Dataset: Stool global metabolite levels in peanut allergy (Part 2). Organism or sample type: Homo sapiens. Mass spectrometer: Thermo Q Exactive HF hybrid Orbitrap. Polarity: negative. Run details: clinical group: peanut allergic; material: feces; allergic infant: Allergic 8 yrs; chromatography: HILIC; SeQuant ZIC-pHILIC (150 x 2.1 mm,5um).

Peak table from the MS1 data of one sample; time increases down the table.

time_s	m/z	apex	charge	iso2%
813	129.9992	5.5e5	-	-
814	261.0076	3.0e6	1	3
816	152.9855	8.9e6	1	3
824	189.0514	3.3e5	1	-
860	96.9686	5.1e5	-	-
865	261.0077	1.5e6	1	2
882	275.0887	3.4e5	1	-
886	88.9870	1.4e6	1	-
898	118.9411	6.6e5	-	-
899	96.9590	1.8e7	1	4
899	194.9270	1.1e7	1	8
899	216.9091	5.5e5	-	-
900	138.9697	3.3e6	1	-
905	216.9809	3.8e5	-	-
919	175.0242	9.9e6	1	1
921	157.0136	4.5e5	1	-
1054	131.0816	2.7e6	1	1
1150	146.9650	6.9e5	-	-
1158	145.0973	1.4e7	1	-
1158	229.0802	3.2e5	1	-
1160	185.0902	3.4e5	-	-
1199	74.9927	4.1e5	-	-
1211	74.9926	4.2e5	-	-
1220	173.1037	1.9e6	-	-
1225	183.1121	3.5e5	-	-
1477	74.9927	5.4e5	-	-
1568	140.9648	4.3e5	-	-
1572	140.9774	4.1e5	-	-
1575	100.9845	1.2e7	1	-
1575	144.9745	6.5e6	1	-
1575	166.9566	5.7e6	1	1
1575	122.9665	4.7e6	1	-
1575	188.9388	4.5e6	-	-
1575	162.9593	3.3e6	1	-
1575	184.9674	2.6e6	-	-
1575	228.9316	2.2e6	1	1
1575	206.9495	4.7e5	-	-
1575	400.8677	4.5e5	-	-
1575	156.9425	3.6e5	-	-
1575	334.8960	3.5e5	1	10
1576	80.0106	7.2e5	-	-
1576	294.9035	7.1e5	-	-
1576	272.9217	4.2e5	-	-
1577	96.9872	3.5e5	-	-
1587	74.9926	3.8e5	-	-
1601	74.9927	5.2e5	1	-
1602	146.9652	3.3e5	-	-
1624	74.9927	5.9e5	-	-
1625	94.9919	4.8e5	-	-
1650	138.9407	8.4e5	-	-
1650	172.9165	3.5e5	-	-
1657	144.9538	3.9e5	-	-
1657	360.8619	3.7e5	1	-
1657	156.9129	3.5e5	-	-
1658	160.9486	2.5e7	1	7
1658	116.9585	2.0e7	1	6
1658	260.9057	3.7e6	-	-
1658	72.9686	2.8e6	-	-
1658	336.8175	2.1e6	1	21
1658	220.8869	1.6e6	1	11
1658	242.8949	3.4e5	-	-
1659	236.8610	8.4e6	1	17
1659	436.7736	6.0e5	1	34
1659	177.9309	3.9e5	-	-
1659	374.7730	3.2e5	-	-
1661	198.9048	1.0e7	1	12
1661	139.9746	8.3e6	1	4
1661	154.9146	3.5e6	-	-
1661	298.8615	2.2e6	1	16
1661	182.9307	1.3e6	-	-
1661	398.8177	6.3e5	1	30
1661	292.8275	5.4e5	-	-
1661	320.8432	3.9e5	-	-
1661	254.8715	3.4e5	-	-
1662	95.9846	4.6e6	-	-
1662	216.9155	9.0e5	-	-
1662	262.9037	3.8e5	-	-
1664	72.9686	2.8e6	-	-
1670	156.9389	4.6e5	1	18
1684	74.9926	5.1e5	-	-
1771	74.9927	6.7e5	-	-
